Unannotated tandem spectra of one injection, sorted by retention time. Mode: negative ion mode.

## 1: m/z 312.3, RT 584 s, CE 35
138.7, 73
176.3, 33
187.3, 33
201.1, 38
208.4, 89
228.3, 57
264.5, 32
272.5, 30
291.5, 51
292.4, 100

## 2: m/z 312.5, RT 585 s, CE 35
178.4, 17
188.3, 37
204.5, 21
208.3, 22
226.3, 22
252.3, 25
263.5, 24
272.3, 50
292.4, 26
312.3, 100

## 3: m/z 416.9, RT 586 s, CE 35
272.3, 22
312.3, 27
316.5, 28
328.5, 23
332.4, 16
336.5, 46
348.5, 23
356.4, 100
376.5, 60
396.4, 78

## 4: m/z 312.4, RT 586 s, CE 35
138.3, 75
144.4, 46
205.2, 36
220.6, 39
228.6, 34
252.4, 40
263.7, 35
268.4, 35
272.3, 77
292.4, 100

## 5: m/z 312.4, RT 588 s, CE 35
138.3, 77
160.8, 8
198.7, 22
263.7, 36
272.3, 29
292.4, 19
293.8, 13
312.7, 100

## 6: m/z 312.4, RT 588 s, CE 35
138.1, 34
204.8, 31
208.2, 45
216.6, 36
244.3, 36
252.4, 41
263.7, 100
272.4, 77
292.3, 64
312.4, 78

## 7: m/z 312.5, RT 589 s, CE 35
178.1, 27
180.3, 25
204.5, 30
212.3, 30
216.5, 47
252.4, 32
263.2, 24
272.4, 78
276.4, 44
312.6, 100

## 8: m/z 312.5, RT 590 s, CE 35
116.3, 23
178.6, 35
188.3, 19
230.5, 11
244.3, 14
248.2, 12
252.3, 41
263.7, 66
272.4, 69
312.3, 100

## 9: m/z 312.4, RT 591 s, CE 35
138.1, 21
168.1, 23
244.2, 70
263.6, 100
271.4, 67
272.5, 81
276.1, 19
292.3, 21
297.4, 21
310.7, 19

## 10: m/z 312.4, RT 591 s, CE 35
292.0, 83
292.8, 100

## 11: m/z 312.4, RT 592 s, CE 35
138.4, 24
178.3, 27
183.5, 18
198.5, 20
228.2, 35
263.7, 67
265.8, 24
272.3, 29
276.2, 22
312.5, 100

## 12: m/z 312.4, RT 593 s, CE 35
138.3, 100
140.0, 28
265.7, 29
272.4, 86
276.2, 21
292.2, 71
294.3, 18

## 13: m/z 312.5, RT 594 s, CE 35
150.9, 4
188.4, 12
244.4, 20
252.4, 17
264.4, 14
272.5, 13
292.4, 24
294.2, 5
312.5, 100

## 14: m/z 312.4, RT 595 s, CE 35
138.5, 26
188.2, 9
228.2, 5
244.5, 11
249.9, 10
263.8, 19
272.4, 10
292.2, 8
312.5, 100

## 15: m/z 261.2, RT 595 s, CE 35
154.4, 19
155.2, 4
156.1, 8
212.5, 3
213.6, 4
214.5, 100
215.5, 5
220.3, 14
240.3, 13
242.6, 4

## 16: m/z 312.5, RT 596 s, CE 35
138.3, 17
208.4, 19
232.3, 14
244.5, 9
252.4, 13
263.5, 8
268.4, 20
272.4, 51
292.3, 35
312.5, 100

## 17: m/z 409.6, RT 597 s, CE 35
334.7, 27
409.8, 100

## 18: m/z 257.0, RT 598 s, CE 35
136.2, 12
152.3, 10
154.3, 98
196.3, 100
209.1, 10
210.2, 13
216.4, 28
236.3, 19
238.6, 31
257.4, 11

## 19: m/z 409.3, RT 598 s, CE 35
324.4, 42
334.8, 100

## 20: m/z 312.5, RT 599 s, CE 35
189.1, 7
204.9, 14
232.4, 13
244.3, 10
252.4, 12
266.3, 9
272.4, 23
292.3, 30
294.6, 7
312.5, 100

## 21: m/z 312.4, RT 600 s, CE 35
128.4, 29
138.2, 61
182.2, 13
188.3, 65
228.6, 25
244.3, 11
263.6, 50
272.3, 100
291.5, 32
292.2, 32

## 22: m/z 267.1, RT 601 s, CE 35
142.1, 24
162.3, 30
182.4, 25
198.4, 36
202.4, 22
206.4, 46
222.2, 26
226.6, 49
246.2, 100
267.4, 29

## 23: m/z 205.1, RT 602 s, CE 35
116.4, 11
120.4, 24
134.0, 15
136.2, 10
144.3, 34
160.4, 26
164.3, 82
184.4, 100
186.1, 26
205.2, 45

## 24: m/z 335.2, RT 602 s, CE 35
186.2, 15
210.3, 28
228.5, 20
230.4, 29
250.4, 16
254.4, 14
274.4, 28
294.3, 37
314.4, 100
316.3, 27

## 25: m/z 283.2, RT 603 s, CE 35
132.4, 17
158.3, 17
170.6, 23
178.4, 26
214.1, 36
222.3, 100
234.4, 21
236.4, 26
242.4, 41
262.5, 80

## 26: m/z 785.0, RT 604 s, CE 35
432.6, 33
484.6, 33
494.3, 35
500.4, 57
551.4, 43
560.7, 43
640.6, 42
644.5, 71
744.7, 32
784.7, 100

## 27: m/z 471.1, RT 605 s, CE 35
306.4, 58
326.3, 63
342.5, 45
346.5, 44
350.5, 34
370.5, 36
390.4, 68
410.4, 100
430.4, 78
450.5, 92

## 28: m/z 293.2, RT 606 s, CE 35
192.4, 100
193.3, 21
204.3, 26
220.5, 30
224.4, 21
235.6, 86
248.7, 63
252.5, 32
272.5, 46
274.4, 66

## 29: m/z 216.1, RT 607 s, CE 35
129.3, 9
143.4, 18
151.4, 7
154.1, 11
155.3, 100
155.9, 30
156.9, 22
157.4, 17
158.5, 7
195.5, 21

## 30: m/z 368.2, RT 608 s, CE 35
130.3, 100
150.3, 4
171.5, 8
194.4, 11
263.3, 4
287.5, 8
303.5, 5
307.5, 23
327.5, 15
347.5, 23

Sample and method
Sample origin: Mus musculus
Mass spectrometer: ABI Sciex 5500 QTrap
Method: EMS with IDA, negative mode, C18
Genotype: Gpx4 knockout
Time: embryonic day 18.5
Material: embryonic eye lens
This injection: chromatography: Reversed phase; Thermo Accucore C18 (100 x 4.6mm, 2um); sample source: Eye lens tissue
Title: Deficiency in glutathione peroxidase 4 (GPX4) results in abnormal lens development and newborn cataract
